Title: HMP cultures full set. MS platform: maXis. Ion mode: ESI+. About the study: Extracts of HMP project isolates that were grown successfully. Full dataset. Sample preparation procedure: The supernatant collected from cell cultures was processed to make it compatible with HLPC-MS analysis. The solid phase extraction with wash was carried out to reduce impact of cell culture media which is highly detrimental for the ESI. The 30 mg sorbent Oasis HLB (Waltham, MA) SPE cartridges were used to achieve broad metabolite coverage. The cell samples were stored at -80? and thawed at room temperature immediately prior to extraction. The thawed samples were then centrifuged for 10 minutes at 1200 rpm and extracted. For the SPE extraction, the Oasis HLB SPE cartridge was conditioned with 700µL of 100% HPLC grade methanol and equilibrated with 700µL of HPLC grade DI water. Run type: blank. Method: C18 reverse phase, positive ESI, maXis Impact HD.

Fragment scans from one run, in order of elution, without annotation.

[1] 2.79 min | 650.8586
small (0-5%): 116.0706,127.0876,169.1353,211.1460,252.1368,301.2005,595.3328,610.3457. medium (5-30%): 86.0973,120.0826,136.0769,155.0833,173.1307,183.1514,201.1256,213.0911,217.1359,229.1586,231.1192,244.1318,245.1329,300.1953,337.2259,365.2234,463.2615,594.3344,609.3442. large (30-100%): 230.1163.

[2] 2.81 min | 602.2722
medium (5-30%): 86.0977,120.0819,136.0745,155.0833,167.0833,172.1339,183.1512,215.0882,218.1412,229.1602,230.1165,243.0787,246.1356,263.1433,329.1864,341.1402,361.2001,365.2233,460.2150,488.2084,602.2686. large (30-100%): 116.0721,217.1361,245.1300,340.1370,360.1963,459.2104,487.2075.

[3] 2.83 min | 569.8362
medium (5-30%): 84.0463,126.0566,132.1038,167.1213,171.1502,184.0759,185.1668,195.1168,199.1124,199.1468,217.1360,227.1061,229.1570,230.1174,244.1367,246.1192,292.1696,312.2328,342.1862,359.2073,360.1993,427.2768,455.2711. large (30-100%): 86.0973,120.0820,213.1622,245.1177,358.2028.

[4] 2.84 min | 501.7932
small (0-5%): 211.1473,235.1462,268.1699. medium (5-30%): 120.0822,127.0886,137.0802,155.0829,183.1509,186.1699,214.1668,217.1366,230.1610,233.1315,245.1326,261.1258,286.1796,376.2281,384.2374,399.2082,400.2104,408.1980,473.2818. large (30-100%): 86.0972,136.0773,185.1671,213.1629,229.1585,383.2343.

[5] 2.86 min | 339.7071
small (0-5%): 141.0734,143.0750,167.0759,168.0827,169.0781,182.0811,186.1100,194.1227,196.0970,197.1091,222.1076,224.1157,234.1253,280.1867,324.2367,326.2145,336.1752. medium (5-30%): 86.0971,120.0577,183.0934,185.1101,195.0928,213.1223,223.0897,240.1142,325.2060. large (30-100%): 116.0721,212.1214.

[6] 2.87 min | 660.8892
small (0-5%): 84.0449,195.1149,228.1078,242.1540,326.1753,367.2746,396.2731,472.2478. medium (5-30%): 86.0974,101.0722,120.0822,169.1356,197.1310,199.1101,217.1358,227.1056,229.1196,245.1306,247.1320,296.2011,342.1860,345.1889,395.2702,425.2716,455.2719,583.3315,584.3323. large (30-100%): 344.1862.

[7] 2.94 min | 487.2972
small (0-5%): 116.0713,117.0578,120.0821,133.0848,146.0985,189.1046,246.1720,257.1292,340.2284,388.2228,441.2936,469.2885. medium (5-30%): 105.0711,130.0662,189.1495,216.1447,229.1375,245.1685,272.1632,274.1662,370.2221,375.2162. large (30-100%): 132.0822,188.1459,215.1416,273.1626,374.2120,487.2976.

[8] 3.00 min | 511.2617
small (0-5%): 131.0698,158.0620,230.1615,257.1232,381.1720. medium (5-30%): 130.0666,228.1237,229.1583,256.1197,284.1141,380.1658. large (30-100%): 227.1208,255.1161,283.1113.

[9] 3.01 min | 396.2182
small (0-5%): 126.0967,182.1193,351.2160,394.2354. medium (5-30%): 126.0582,140.0724,154.0878,154.1260,185.1097,195.0928,195.1509,213.1207,223.0901,224.1490,269.1521,280.1404,325.2065,350.2120,353.2034,354.2026,378.2045,396.2190. large (30-100%): 194.1201,212.1201,223.1473,229.1585,251.1423,279.1379.

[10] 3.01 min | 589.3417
small (0-5%): 86.0973,120.0808,133.0404,148.1141,152.0348,152.0560,164.0546,176.1102,177.1062,220.1193,230.1615,245.1177,265.1384,319.1484,328.2137,347.1416,361.1936. medium (5-30%): 134.0245,151.0517,163.0525,184.0793,219.1162,229.1569,237.1443,264.1379,327.2143. large (30-100%): 236.1425,326.2119.

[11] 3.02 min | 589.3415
small (0-5%): 86.0966,116.0715,133.0421,148.1143,152.0392,176.1086,177.1056,215.1441,220.1186,230.1148,230.1608,237.1426,245.1176,265.1413,319.1495,328.2195,347.1436,361.1943. medium (5-30%): 134.0255,151.0522,163.0519,184.0775,219.1156,229.1574,264.1382,327.2148. large (30-100%): 236.1427,326.2117.

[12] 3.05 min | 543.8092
small (0-5%): 130.0662,156.0843,167.0843,218.0939,313.1936,337.1660,342.1912,386.1858,473.2925. medium (5-30%): 86.0985,117.0742,120.0564,120.0826,151.1274,194.1183,207.1166,217.1293,227.1194,230.1609,234.1425,245.1114,255.1138,261.1405,341.1888,358.1905. large (30-100%): 116.0720,229.1575,233.1436.

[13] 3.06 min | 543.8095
small (0-5%): 130.0670,183.1517,217.1375,218.0944,228.1055,230.1137,255.1164,283.1107,337.1689,341.1881,358.1966,359.1973,364.1806,365.1650,392.1738. medium (5-30%): 86.0981,117.0754,120.0570,120.0809,121.0430,215.1398,230.1612,234.1471,261.1367,473.2821. large (30-100%): 116.0717,229.1583,233.1428.

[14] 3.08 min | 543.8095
medium (5-30%): 86.0968,120.0565,120.0818,152.0729,154.1259,181.1074,182.1192,195.1513,215.1429,217.1336,224.1503,230.1580,233.1422,245.1090,245.1264,252.1444,261.1381,263.1435,280.1404,376.1906,533.2518,541.2750. large (30-100%): 116.0718,180.1038,223.1470,229.1583,251.1418,279.1380.

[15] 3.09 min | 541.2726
small (0-5%): 120.0587,120.0828,153.0766,181.1065,196.1541,200.1440,217.1383,245.1327,539.2595. medium (5-30%): 86.0979,116.0713,152.0725,154.1239,182.1200,195.1523,215.1420,224.1503,229.1595,233.1400,252.1449,263.1409,280.1403,376.1909,541.2720. large (30-100%): 180.1045,223.1468,251.1418,279.1372.

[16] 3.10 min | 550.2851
medium (5-30%): 86.0962,116.0734,120.0799,126.0547,136.0779,137.0817,183.1512,195.1109,213.0858,213.1358,217.1333,229.1570,231.1239,234.1194,240.1743,244.1315,245.1155,337.2271,338.2267,366.2226,399.2060,506.2354,547.2255,548.2391. large (30-100%): 155.0830,230.1164,359.1647,365.2235.

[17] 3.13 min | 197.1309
small (0-5%): 106.0687,137.1289,154.0716. medium (5-30%): 95.0881,96.0871,98.0662,103.0615,109.1144,123.0988,124.1144,141.1402,163.1333,164.1509,169.1446,170.1487,178.1029. large (30-100%): 197.1311.

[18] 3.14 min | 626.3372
small (0-5%): 132.0578,161.0559,179.0663,184.1545,189.0509,207.0620,255.1273,483.2780,512.2747,626.3356. medium (5-30%): 116.0721,206.0588,212.1505,229.1565,274.1412,302.1371,327.2147,399.1896,511.2734. large (30-100%): 160.0527,178.0636,183.1515,188.0476,211.1469,273.1383,301.1333,326.2117,398.1874.

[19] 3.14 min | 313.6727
small (0-5%): 87.1015,117.0738,118.0406,133.0438,154.1597,179.0628,186.1026,189.0507,205.0731,207.0631,217.0782,231.0874,255.1276,277.2182. medium (5-30%): 86.0975,132.0574,161.0551,183.1520,188.0489,200.1663,206.0583,274.1405,302.1357. large (30-100%): 116.0718,160.0526,178.0636,273.1378,301.1333.

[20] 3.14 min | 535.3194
small (0-5%): 116.0723,124.0782,126.0567,138.0550,140.0725,152.1096,166.1262,195.1225,209.1325,215.1425,224.1690,238.2031,295.1944,322.1904,419.2418. medium (5-30%): 181.1057,182.1201,194.1199,196.1724,237.1994,266.1999,294.1939,321.1850,418.2378,535.3202. large (30-100%): 180.1041,265.1943,293.1890.

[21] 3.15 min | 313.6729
small (0-5%): 81.0713,109.1012,132.0572,155.1069,161.0567,169.0779,179.0678,186.1001,189.0513,217.0727,231.0892,255.1281,277.2210,295.2303. medium (5-30%): 86.0966,117.0762,183.1504,188.0476,200.1685,205.0746,206.0594,274.1413,302.1342. large (30-100%): 116.0718,160.0523,178.0633,273.1381,301.1346.

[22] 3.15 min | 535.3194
small (0-5%): 86.0984,116.0723,120.0826,126.0586,138.0549,152.1080,181.1086,195.1280,215.1421,225.1257,229.1582,295.1939,322.1894,419.2429,533.2891. medium (5-30%): 182.1207,194.1183,196.1736,237.1995,244.1305,266.1971,294.1959,321.1852,418.2432,535.3177. large (30-100%): 180.1044,265.1942,293.1889.

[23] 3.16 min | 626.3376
small (0-5%): 86.0968,161.0558,184.1547,189.0524,207.0620,255.1270,275.1453,370.1819. medium (5-30%): 116.0717,178.0629,206.0593,212.1499,229.1575,274.1405,302.1364,327.2141,399.1911,483.2793,511.2724,512.2761. large (30-100%): 160.0526,183.1516,188.0479,211.1468,273.1380,301.1333,326.2117,398.1870.

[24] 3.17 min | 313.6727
small (0-5%): 107.0869,161.0595,179.0677,183.1492,211.1504,231.0925. medium (5-30%): 86.0983,118.0416,154.1633,155.1083,186.1007,188.0475,189.0522,198.1495,201.1695,205.0710,206.0592,207.0631,274.1388,277.2182,295.2318,302.1408. large (30-100%): 116.0716,160.0529,178.0632,200.1663,273.1378,301.1344.

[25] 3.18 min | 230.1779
small (0-5%): 88.1015,100.0834,153.1053,170.0596,181.1006,184.1367,224.0839,230.1766. medium (5-30%): 87.1002,99.0817,133.1069,184.1692. large (30-100%): 86.0971,132.1034.

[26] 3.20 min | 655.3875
small (0-5%): 116.0712,126.0562,154.0880,183.1514,194.1180,195.1170,217.1105,227.1087,230.1125,303.1563,303.1948,365.2281,427.2515,455.2691. medium (5-30%): 86.0977,120.0825,130.0691,144.0811,230.1601,244.1311,245.1242,302.1922,327.2167,330.1862,344.1872,655.3934. large (30-100%): 229.1573,326.2116.

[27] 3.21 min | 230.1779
small (0-5%): 81.0695,91.0548,105.0751,106.0718,119.0857,125.0706,137.1342,153.0684,153.1009,170.9994,176.0967,193.1575,203.1246,212.0776,213.1507,230.1808. medium (5-30%): 87.1015,99.0803,133.1043,181.1027,184.1749. large (30-100%): 86.0971,132.1028.

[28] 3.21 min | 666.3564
small (0-5%): 86.0970,120.0835,136.0777,152.1077,183.1205,224.1894,244.1333,263.1415,342.1837,361.1968. medium (5-30%): 181.1059,182.1210,182.1561,223.1842,229.1565,245.1161,252.1799,280.1767,308.1704,326.2141,360.1955,405.2232,666.3560. large (30-100%): 180.1035,251.1788,279.1737,307.1685,404.2232.

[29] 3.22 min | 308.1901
small (0-5%): 91.0546,95.0520,109.1011,117.0579,118.0640,120.0532,147.0477,166.0858,167.0626,184.0879,262.1828,290.1782,306.1383,308.1889. medium (5-30%): 119.0493,123.0449,127.1130,137.0799,183.0875,306.2224. large (30-100%): 136.0770,165.0562,182.0833.

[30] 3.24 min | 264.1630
small (0-5%): 91.0535,103.0546,107.0488,149.0624,218.1589. medium (5-30%): 99.0817,121.0846,167.0909. large (30-100%): 120.0821,166.0882.

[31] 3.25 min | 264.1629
small (0-5%): 103.0559,131.0504,149.0610,218.1578,264.1660. medium (5-30%): 99.0811,121.0853,167.0918. large (30-100%): 120.0819,166.0882.

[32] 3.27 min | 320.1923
small (0-5%): 85.1016,102.0542,107.0833,120.0482,131.0181,145.1031,151.0231,168.0511,174.0681,206.0337,211.1889,255.2153,258.1281,258.1964,273.2257,287.1517,301.2142,315.1578. medium (5-30%): 75.0274,116.0742,149.0282,167.0537,180.1769,210.1911,257.1939,320.1946. large (30-100%): 166.0555,256.1939.

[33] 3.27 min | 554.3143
medium (5-30%): 84.0459,120.0832,130.0559,148.0614,170.1190,182.1189,195.1170,215.1373,226.1113,229.1089,229.1589,230.1159,246.1204,253.1943,263.1445,281.1903,307.2065,314.1896,326.2121,342.1836,343.1905,360.1924,427.2718,455.2694,535.3088. large (30-100%): 86.0960,154.1242,245.1169.

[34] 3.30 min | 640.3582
medium (5-30%): 116.0728,146.0709,182.1187,192.0802,212.1492,220.0749,229.1579,230.1187,245.1261,281.1895,288.1565,316.1511,327.2107,361.2002,413.2092,414.2035,525.2873. large (30-100%): 154.1240,174.0669,183.1509,202.0636,211.1471,263.1420,287.1540,315.1509,326.2112,360.1955,412.2035.

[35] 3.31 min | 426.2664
small (0-5%): 101.0720,116.0730,120.0826,154.1262,168.1386,184.0722,194.0862,195.0939,196.1347,207.0930,217.1463,222.1097,267.1604,310.1797,380.3111,383.1598,423.2312. medium (5-30%): 86.0979,184.1343,216.1455,309.1847,424.2374. large (30-100%): 215.1420.

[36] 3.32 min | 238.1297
small (0-5%): 105.0667,133.1105,161.0456,180.0860,182.9607,194.0951,194.1167,204.0977,219.1404. medium (5-30%): 86.0894,94.0695,97.1049,121.1030,138.0378,140.0500,143.9780,160.1170,161.1022,169.0204,178.0619,179.0764,204.0453,206.1052,207.1052,220.1194. large (30-100%): 238.1316.

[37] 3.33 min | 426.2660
small (0-5%): 103.0533,119.0791,137.1053,140.1555,162.0993,168.1390,196.1353,205.1730,221.1138,229.1575,244.0682,244.1272,267.1843,267.2288,380.3159,423.2245,424.7316. medium (5-30%): 86.0982,120.0782,184.1329,195.0942,215.1077,216.1440,217.1530,249.1434,309.1894,424.2349. large (30-100%): 215.1416.

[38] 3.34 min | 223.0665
small (0-5%): 129.1038,176.9835. medium (5-30%): 87.0557,129.0474,137.0666,141.0587,149.1062,151.0227,163.1011,163.1529,164.9849,178.0226,191.0012,191.9998,193.0080,193.0921,196.1431,208.0315,208.0717,209.0126,212.9398,219.0847,223.0680. large (30-100%): 207.0362.

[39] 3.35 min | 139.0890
small (0-5%): 122.0216. medium (5-30%): 109.0790,122.0821,126.9588. large (30-100%): 121.0764,139.0874.

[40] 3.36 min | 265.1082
small (0-5%): 95.0091,95.0887,109.0985,115.1094,123.0919,131.0495,135.0585,166.1108,173.1579,180.1395,191.0882,206.1446,208.1881,219.1176,223.0624,223.1822,233.0937. medium (5-30%): 120.0828,127.1127,153.1137,163.1388,166.0864,167.0728,167.0863,233.1635,255.0845,263.1459. large (30-100%): 265.1061.

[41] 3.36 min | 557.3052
small (0-5%): 84.0453,98.0593,110.0706,171.1447,172.0938,207.1184,209.0892,244.1359,246.1200,327.1751,358.1428,543.2499,555.3246. medium (5-30%): 86.0946,120.0818,126.0553,170.1188,217.1345,229.1558,245.1132,264.1483,296.1732,342.1893,361.1994,392.2248. large (30-100%): 263.1418,295.1684,360.1972.

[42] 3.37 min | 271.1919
small (0-5%): 88.0754,107.0844,117.0616,144.0853,158.0801,161.0924,167.1475,168.0807,168.1400,172.0476,172.0772,175.1434,180.0825,181.0502,184.1091,186.0908,210.1441,211.1424,212.1392,218.0677,224.1651,227.0677,241.2429,269.2043. medium (5-30%): 159.0697,195.1406,255.1606. large (30-100%): 271.1909.

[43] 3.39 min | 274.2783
small (0-5%): 88.0745,102.0912,106.0884,159.0744,172.0797,186.0962,195.1419,214.1394,228.1428,230.2521,256.2655. large (30-100%): 274.2777.

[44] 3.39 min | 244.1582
small (0-5%): 78.0395,170.0974. medium (5-30%): 85.0661,94.0252,95.0865,98.0617,109.1041,111.1188,123.0781,123.1072,132.1053,146.0315,154.0751,159.0954,169.0844,170.0613,181.1018,185.1247,190.1703,199.1594,208.0859,215.1585,217.1357. large (30-100%): 86.0980,113.0616,120.0818,183.1782,198.1527.

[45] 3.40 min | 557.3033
small (0-5%): 86.0979,116.0717,120.0831,126.0559,136.0790,166.0821,171.1336,195.1225,198.1199,229.1593,230.1443,251.1498,264.1469,267.1693,306.2239,362.1998,393.2283,499.2299,499.7361,555.7725,557.2953. medium (5-30%): 170.1190,263.1454,296.1728,361.2003,392.2245. large (30-100%): 295.1696,360.1971.

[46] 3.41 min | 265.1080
medium (5-30%): 97.0641,105.0737,110.0640,120.0463,120.0835,122.0549,125.0593,130.0938,136.0775,139.0535,149.0816,150.1301,154.0230,154.0526,164.1096,166.0885,167.0570,167.0815,172.0782,178.1290,182.1134,196.1441,211.1201,220.1729,238.1740. large (30-100%): 96.0450,210.1175,265.1078.

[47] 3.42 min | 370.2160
small (0-5%): 87.1015,161.0567,184.1552,186.0994,189.0504,194.1223,200.0977,217.0746,224.1514,237.1108,242.1419,276.0484,302.1310,303.1346. medium (5-30%): 86.0974,132.0565,179.0641,183.1503,188.0476,206.0583,211.1471,230.1639,274.1396. large (30-100%): 160.0515,178.0641,229.1586,273.1389,301.1330.

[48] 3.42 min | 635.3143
small (0-5%): 86.0978,120.0817,147.0928,211.1493,215.1403,227.1065,230.1200,230.1552,232.1351,234.1328,244.1309,262.1326,263.1472,359.1952,360.1946,365.2169,377.1984,492.2498,521.2515,635.3157. medium (5-30%): 116.0734,229.1535,233.1313,261.1270,358.1892,376.1858,520.2471. large (30-100%): 357.1857.

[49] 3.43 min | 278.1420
small (0-5%): 81.0707,85.0654,86.0635,86.0970,103.0556,120.0564,120.1267,123.0829,131.0470,150.0627,150.0829,152.0790,153.1002,201.0493,220.0985,234.1296,235.1268,254.1198,259.1045,265.0899,275.1172. medium (5-30%): 91.0541,121.0847,149.0623,167.0934,232.1315. large (30-100%): 120.0818,166.0881.

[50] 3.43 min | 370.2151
small (0-5%): 105.0327,119.0422,129.0681,130.0641,131.0750,132.0554,162.0668,179.0642,199.0288,207.0574,324.1323. medium (5-30%): 86.0984,132.1037,178.0639,183.1541,188.0466,206.0591,211.1479,217.0788,230.1578,242.1423,269.1391,274.1438,302.1358. large (30-100%): 160.0514,229.1588,273.1368,301.1326.

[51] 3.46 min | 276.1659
small (0-5%): 74.9899,95.0872,102.0559,104.0837,105.0374,105.0578,119.0906,120.0820,151.0614,152.0592,155.1444,163.1245,166.0878,173.1012,182.0738,183.1570,185.9993,229.1477,229.1579,230.1670,231.1633,276.1661. medium (5-30%): 127.1133,133.0325,228.1622,274.2755. large (30-100%): 104.0541,150.0601.
